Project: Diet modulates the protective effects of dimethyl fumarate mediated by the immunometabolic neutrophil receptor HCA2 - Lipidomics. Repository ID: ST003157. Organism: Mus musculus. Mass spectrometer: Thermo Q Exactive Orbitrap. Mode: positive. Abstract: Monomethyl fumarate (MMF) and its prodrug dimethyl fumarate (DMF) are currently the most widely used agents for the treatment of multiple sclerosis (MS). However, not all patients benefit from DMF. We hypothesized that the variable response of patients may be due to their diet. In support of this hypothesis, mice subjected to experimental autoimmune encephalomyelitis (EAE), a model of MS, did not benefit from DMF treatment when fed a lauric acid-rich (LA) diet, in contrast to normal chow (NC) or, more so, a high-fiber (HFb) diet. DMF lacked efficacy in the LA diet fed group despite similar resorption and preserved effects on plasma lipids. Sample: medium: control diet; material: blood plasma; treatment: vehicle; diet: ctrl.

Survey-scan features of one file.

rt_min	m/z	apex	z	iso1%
17.15	891.7048	6.9e6	1	61
17.15	646.6113	3.5e6	1	45
17.15	851.7119	3.2e6	1	61
17.15	624.6293	2.7e6	1	45
17.15	886.7508	2.3e6	1	60
17.15	684.6272	7.8e5	1	45
17.15	606.6186	7.0e5	1	46
17.15	1054.2983	5.7e5	1	91
17.15	812.6540	2.6e5	1	62
17.15	953.6985	2.6e5	1	68
17.15	662.6453	2.2e5	1	39
17.19	885.7117	3.8e5	-	-
17.19	644.6344	3.5e5	1	56
17.23	813.6860	5.4e5	-	-
17.26	910.7506	1.3e7	1	62
17.26	870.6952	5.1e6	1	53
17.26	931.6781	1.7e6	1	63
17.26	747.6291	1.7e6	1	51
17.26	952.7729	1.6e6	1	57
17.26	769.6106	1.4e6	1	51
17.26	613.4828	9.8e5	1	49
17.26	938.7852	8.6e5	1	54
17.26	951.7768	8.6e5	-	-
17.26	875.7127	3.9e5	1	61
17.26	785.5863	3.5e5	-	-
17.26	477.3362	3.4e5	1	34
17.26	485.3988	2.8e5	-	-
17.26	819.7230	2.4e5	-	-
17.26	792.6872	2.1e5	1	56
17.28	976.7737	5.1e5	1	69
17.28	892.6759	3.1e5	-	-
17.28	751.6233	2.3e5	1	61
17.28	1030.7228	2.2e5	1	69
17.28	839.7043	2.2e5	1	44
17.28	960.6638	2.2e5	1	47
17.32	690.6372	3.6e6	1	46
17.32	668.6551	3.2e6	1	47
17.32	650.6448	5.7e5	1	50
17.32	986.7571	4.5e5	1	84
17.32	733.6129	3.6e5	1	62
17.32	1008.7392	3.1e5	1	65
17.32	861.6577	2.2e5	-	-
17.32	773.6023	2.2e5	1	51
17.35	618.6183	8.2e6	1	44
17.35	636.6291	3.7e6	1	46
17.35	600.6077	8.9e5	1	37
17.35	1294.2332	7.6e5	1	93
17.35	930.7198	5.2e5	1	48
17.35	674.5808	3.2e5	1	61
17.35	935.6726	2.7e5	1	78
17.35	685.5742	2.1e5	-	-
17.39	939.7599	1.6e6	1	59
17.39	884.7358	9.9e5	1	53
17.42	890.6934	1.0e6	-	-
17.42	858.7223	3.1e5	1	50
17.42	965.7219	2.7e5	1	65
17.42	1012.7716	2.5e5	1	59
17.42	705.5794	2.3e5	1	48
17.45	829.7164	6.9e6	1	53
17.45	913.7691	3.7e6	-	-
17.45	599.5035	1.4e6	-	-
17.45	851.6987	1.4e6	1	47
17.45	863.6727	7.6e5	1	54
17.45	960.7654	2.7e5	1	64
17.47	786.6615	1.5e6	1	52
17.47	791.6159	1.3e6	1	55
17.47	954.7876	7.1e5	-	-
17.47	933.6931	6.3e5	-	-
17.47	919.6885	4.2e5	-	-
17.47	832.6774	2.1e5	1	52
17.51	848.6955	8.8e5	1	62
17.54	908.7909	5.5e5	-	-
17.54	699.5901	3.5e5	1	49
17.54	808.7027	3.0e5	1	53
17.54	826.7130	2.5e5	-	-
17.58	886.7501	3.9e6	1	52
17.58	860.7343	1.0e6	1	62
17.58	962.7575	5.2e5	1	74
17.58	1176.8574	4.2e5	1	86
17.58	774.6653	3.2e5	1	47
17.58	858.6914	2.9e5	1	73
17.58	1006.7201	2.6e5	1	59
17.58	779.6164	2.5e5	1	72
17.58	877.6886	2.2e5	-	-
17.62	888.7657	7.8e6	1	61
17.62	597.4874	2.1e6	1	40
17.62	909.6931	1.8e6	1	62
17.62	634.6493	1.7e6	1	49
17.62	942.8113	1.1e6	1	72
17.62	647.5582	1.0e6	1	46
17.62	930.7869	9.2e5	1	56
17.62	656.6313	6.9e5	1	47
17.62	955.8020	6.5e5	-	-
17.62	904.7131	5.2e5	1	66
17.62	988.7753	4.0e5	1	75
17.62	574.4910	3.4e5	-	-
17.62	984.7374	3.3e5	1	72
17.62	607.5666	3.2e5	1	39
17.62	878.6962	3.2e5	-	-
17.62	870.7602	2.6e5	1	60
17.62	1010.7521	2.4e5	1	57
17.62	689.5695	2.2e5	1	46
17.62	814.6663	2.1e5	-	-
17.66	914.7818	9.1e6	1	64
17.66	994.3300	2.2e6	1	89
17.66	935.7087	1.9e6	1	70
17.66	956.8029	1.2e6	1	54
17.66	673.5740	6.0e5	-	-
17.66	929.7927	5.5e5	-	-
17.66	591.4980	2.4e5	1	41
17.68	627.5331	5.1e5	1	41
17.68	909.7920	3.3e5	-	-
17.68	1790.4645	3.3e5	1	118
17.68	836.6485	3.2e5	-	-
17.68	932.7344	2.6e5	1	46
17.68	965.8071	2.5e5	1	61
17.68	896.7714	2.1e5	1	64
17.71	628.3742	1.0e6	1	41
17.71	906.7201	9.2e5	1	55
17.71	911.6735	4.0e5	1	72
17.71	965.7771	3.3e5	1	71
17.74	605.5477	4.6e6	1	39
17.74	631.5634	2.8e6	1	44
17.74	608.6338	1.2e6	1	41
17.74	1128.3157	5.4e5	1	111
17.74	565.5551	5.3e5	1	57
17.74	591.5708	4.8e5	1	45
17.74	630.6160	4.5e5	1	55
17.74	823.6406	4.4e5	1	63
17.74	626.6083	4.1e5	1	54
17.74	934.8059	4.0e5	1	72
17.74	600.5923	3.8e5	1	36
17.74	698.6429	3.3e5	1	47
17.74	583.5658	2.5e5	-	-
17.74	609.5819	2.3e5	-	-
17.79	660.6265	3.7e6	1	45
17.79	638.6445	3.3e6	1	44
17.79	868.7090	1.1e6	-	-
17.79	841.6888	7.9e5	1	66
17.79	620.6338	6.6e5	1	48
17.79	788.6532	4.7e5	1	55
17.79	725.6059	2.9e5	-	-
17.79	836.7329	2.3e5	-	-
17.79	1028.8039	2.1e5	1	62
17.83	812.6779	3.4e5	-	-
17.83	817.6319	3.0e5	1	52
17.90	830.6977	1.6e6	1	54
17.90	838.6952	8.9e5	1	43
17.90	843.6475	7.7e5	1	55
17.90	617.5142	5.8e5	1	45
17.90	899.7708	4.6e5	1	64
17.90	682.6700	4.2e5	1	46
17.90	804.6835	4.1e5	1	62
17.90	619.5295	2.5e5	1	47
17.90	861.6585	2.2e5	1	60
17.94	650.6442	8.8e6	1	45
17.94	1322.2637	2.9e6	1	87
17.94	614.6229	1.9e6	1	49
17.94	964.7396	9.7e5	1	71
17.94	1014.7529	9.5e5	1	70
17.94	615.4982	7.6e5	1	40
17.94	969.6946	7.5e5	1	72
17.94	683.5947	6.7e5	1	56
17.94	1019.7094	6.5e5	1	65
17.94	888.7090	6.1e5	1	60
17.94	1571.3893	4.5e5	1	94
17.94	893.6652	4.0e5	1	45
17.94	704.6526	3.3e5	1	46
17.94	884.7124	3.0e5	1	76
17.94	955.7131	2.9e5	1	48
17.94	678.6390	2.7e5	-	-
17.94	694.6336	2.7e5	-	-
17.94	852.6798	2.4e5	-	-
17.98	921.7494	7.4e6	1	63
17.98	867.7049	2.0e6	-	-
17.98	880.7141	1.2e6	1	78
17.98	827.7118	9.1e5	1	56
17.98	735.5686	6.8e5	1	56
17.98	688.5994	6.2e5	1	53
17.98	1545.3737	4.3e5	1	94
17.98	1567.3587	4.1e5	1	103
17.98	873.7545	3.3e5	1	87
17.98	736.6446	3.2e5	1	49
17.98	740.6129	3.1e5	-	-
17.98	741.5974	3.1e5	1	59
17.98	602.6228	2.5e5	-	-
17.98	659.5959	2.4e5	-	-
17.98	264.2681	2.2e5	-	-
17.98	950.7556	2.1e5	1	74
18.02	599.5031	1.6e6	1	43
18.02	958.7497	6.3e5	1	71
18.02	887.6755	6.2e5	1	51
18.02	963.7047	4.8e5	-	-
18.02	1006.7812	2.6e5	1	78
18.06	912.7652	1.3e7	1	63
18.06	891.7040	1.1e7	1	63
18.06	657.5788	1.9e6	1	51
18.06	788.6760	1.6e6	1	51
18.06	933.6936	1.4e6	1	65
18.06	613.4822	1.2e6	1	50
18.06	954.7878	1.1e6	-	-
18.06	940.7973	1.1e6	1	66
18.06	699.5929	8.9e5	1	48
18.06	794.6351	7.1e5	-	-
18.06	953.7924	5.9e5	-	-
18.06	589.4822	5.6e5	1	31
18.06	832.7044	5.1e5	1	48
18.06	652.6236	4.1e5	1	51
18.06	617.5864	3.8e5	1	33
18.06	978.7884	2.4e5	-	-
18.06	862.7077	2.3e5	1	49
18.10	886.7500	1.0e7	1	60
18.10	846.6945	1.5e6	1	55
18.10	837.6562	1.2e6	1	52
18.10	907.6790	9.9e5	1	55
18.10	843.7357	7.5e5	1	53
18.10	928.7701	7.2e5	1	58
18.10	721.5771	6.2e5	1	53
18.10	927.7760	5.1e5	-	-
18.10	851.7127	5.0e5	1	60
18.10	877.7282	4.9e5	1	61
18.14	711.5685	1.3e6	1	54
18.16	872.7081	1.5e6	1	61
18.16	863.6724	5.4e5	1	58
18.19	575.5031	1.8e6	1	43
18.19	601.5187	1.7e6	1	43
18.19	1069.3497	1.2e6	1	95
18.19	573.4874	1.1e6	1	38
18.19	1068.3491	1.1e6	-	-
18.19	865.7679	9.5e5	-	-
18.19	932.7344	3.8e5	1	70
18.19	549.4876	3.8e5	1	42
18.23	940.7391	1.0e7	1	63
18.23	945.6939	6.8e6	1	68
18.23	961.6675	1.0e6	1	65
18.23	856.7129	8.7e5	1	61
18.23	1014.7886	6.7e5	1	62
18.23	930.7856	5.7e5	-	-
18.23	1036.7684	3.8e5	1	56
18.23	962.7802	3.8e5	-	-
18.23	967.7363	3.2e5	-	-
18.23	1058.7507	2.6e5	1	52
18.23	981.8119	2.1e5	-	-
18.27	990.7534	4.4e6	1	78
18.27	995.7096	3.4e6	1	69
18.27	1040.7684	2.6e6	1	78
18.27	1045.7251	1.8e6	1	76
18.27	864.7078	1.5e6	1	60
18.27	914.7240	1.3e6	1	65
18.27	869.6637	1.0e6	1	59
18.27	919.6796	7.7e5	1	76
18.27	1011.6829	5.5e5	1	74
18.27	1202.3350	5.4e5	1	114
18.27	909.6929	4.2e5	-	-
18.27	1061.7000	3.6e5	-	-
18.32	674.6417	3.6e6	1	45
18.32	652.6599	3.2e6	1	48
18.32	814.6914	1.7e6	-	-
18.32	622.6491	1.0e6	1	42
18.32	939.7013	6.6e5	-	-
18.32	820.6507	6.3e5	-	-
18.32	644.6311	3.6e5	-	-
18.36	891.7829	2.8e6	-	-
18.36	867.7040	2.2e6	1	49
18.36	862.7493	2.1e6	1	62
18.36	788.6760	2.1e6	1	54
18.36	762.6602	1.6e6	1	51
18.36	840.6825	1.4e6	1	83
18.36	793.6313	1.3e6	1	59
18.36	767.6154	1.2e6	1	52
18.36	934.7489	8.4e5	1	57
18.36	911.7099	6.8e5	1	56
18.36	634.6490	6.1e5	1	50
18.36	938.7263	4.3e5	-	-
18.36	846.7301	3.7e5	1	51
18.36	931.8043	2.9e5	-	-
18.36	817.6928	2.4e5	1	58
18.39	895.7356	1.2e7	1	59
18.39	855.7432	6.5e6	1	57
18.39	869.7206	5.8e6	1	56
18.39	829.7275	2.1e6	1	57
18.39	864.7640	1.9e6	-	-
18.39	833.5838	1.7e6	1	64
18.39	854.6760	1.1e6	1	45
18.39	906.7193	7.0e5	-	-
18.39	1612.2317	6.9e5	1	122
18.39	853.6817	4.7e5	-	-
18.39	713.5498	4.4e5	1	43
18.39	777.6183	3.9e5	-	-
18.39	941.8010	3.8e5	-	-
18.39	911.6683	3.6e5	1	75
18.39	885.6935	3.0e5	-	-
18.39	1104.8558	2.1e5	1	59
18.39	1690.3536	2.0e5	-	-
18.43	945.7498	5.3e5	-	-
18.43	776.6760	3.9e5	1	57
18.43	781.6311	3.8e5	-	-
18.43	755.6158	3.5e5	-	-
18.43	750.6599	3.1e5	1	65
18.48	967.8169	7.5e5	1	54
18.48	1012.7681	4.9e5	1	54
18.48	844.7093	2.2e5	-	-
18.52	686.6416	2.4e6	1	48
18.52	947.7662	1.7e6	1	67
18.52	646.6490	1.5e6	1	47
18.52	687.5682	8.4e5	1	53
18.52	908.7337	8.3e5	1	58
18.52	664.6595	7.8e5	1	43
18.52	990.7903	6.9e5	1	67
18.52	913.6873	4.7e5	1	41
18.52	1034.7535	2.7e5	-	-
18.52	737.5832	2.5e5	-	-
18.52	899.7140	2.2e5	-	-
18.52	1038.7825	2.0e5	1	65
18.56	840.7071	6.4e6	1	57
18.56	987.6822	4.5e6	1	69
18.56	845.6622	4.1e6	1	54
18.56	881.7589	4.1e6	1	55
18.56	1008.7746	1.1e6	1	64
18.56	907.7748	1.1e6	1	55
18.56	937.6670	1.0e6	-	-
18.56	995.7890	1.0e6	1	42
18.56	942.8112	9.9e5	1	72
18.56	1870.4064	3.7e5	1	110
18.56	861.6366	3.5e5	1	62
18.56	822.7301	2.8e5	-	-
18.56	1175.6689	2.2e5	-	-
18.60	1016.7684	9.4e6	1	73
18.60	1021.7242	5.6e6	1	72
18.60	890.7231	3.8e6	1	63
18.60	910.7481	1.3e6	1	65
18.60	915.7075	9.3e5	-	-
18.60	1037.6986	8.0e5	1	82
18.60	894.8029	4.0e5	-	-
18.60	619.5292	3.6e5	-	-
18.60	593.5132	2.7e5	-	-
18.60	1821.3974	2.6e5	-	-
18.64	914.7795	9.5e6	1	63
18.64	920.7377	5.8e6	-	-
18.64	894.7233	5.1e6	-	-
18.64	923.7640	3.6e6	-	-
18.64	895.6787	2.2e6	1	64
18.64	956.8024	7.3e5	1	57
18.64	887.6520	6.1e5	1	54
18.64	955.8070	4.0e5	-	-
18.64	929.7900	3.8e5	-	-
18.69	917.7420	1.0e7	-	-
18.69	921.6933	9.9e6	1	60
18.69	897.7489	5.4e6	1	57
18.69	819.6472	1.1e6	-	-
18.69	1143.3685	9.7e5	1	105
18.69	1277.3530	8.4e5	1	96
18.69	1142.3664	8.4e5	-	-
18.69	938.6707	8.0e5	1	46
18.69	1276.3515	6.2e5	-	-
18.69	930.7869	5.9e5	1	53
18.69	875.7688	2.7e5	1	83
18.69	712.6438	2.5e5	-	-
18.69	1130.8706	2.3e5	-	-
18.73	659.5934	1.3e6	1	49
18.73	990.7521	8.2e5	1	77
18.73	685.6092	5.8e5	1	50
18.73	995.7094	5.8e5	-	-
18.73	965.7222	3.9e5	-	-
18.73	675.5893	2.7e5	-	-
18.75	913.6665	5.3e6	1	64
18.75	871.7359	3.9e6	1	57
18.75	875.7111	3.4e6	1	58
18.75	1772.3928	2.8e6	1	126
18.75	601.5178	2.2e6	1	47
18.75	595.4708	1.5e6	1	50
18.75	934.7570	1.3e6	1	58
18.75	1796.3882	5.2e5	1	162
18.75	1101.6545	4.6e5	1	75
18.75	1768.4363	4.4e5	-	-
18.75	1169.6451	3.4e5	1	52
18.75	1721.3658	2.6e5	-	-
18.75	807.6468	2.6e5	-	-
18.80	597.4864	4.5e6	1	42
18.80	884.7330	2.7e6	1	52
18.80	1822.4073	2.6e6	1	118
18.80	858.7180	2.2e6	1	65
18.80	920.7711	1.9e6	-	-
18.80	863.6717	1.4e6	1	47
18.80	889.6913	1.2e6	1	33
18.80	615.4973	1.0e6	1	43
18.80	845.7201	9.7e5	1	73
18.80	589.4813	6.7e5	1	37
18.80	849.6971	4.2e5	-	-
18.80	802.6909	4.2e5	1	49
18.80	893.8335	3.2e5	-	-
18.80	903.7790	2.1e5	-	-
18.84	888.7644	8.8e6	1	63
18.84	1013.6960	7.6e6	1	73
18.84	963.6813	5.4e6	1	68
18.84	1872.4237	3.5e6	1	133
18.84	647.5016	3.1e6	1	47
18.84	1922.4386	3.1e6	1	124
18.84	575.5021	2.9e6	1	36
18.84	862.7479	2.7e6	1	57
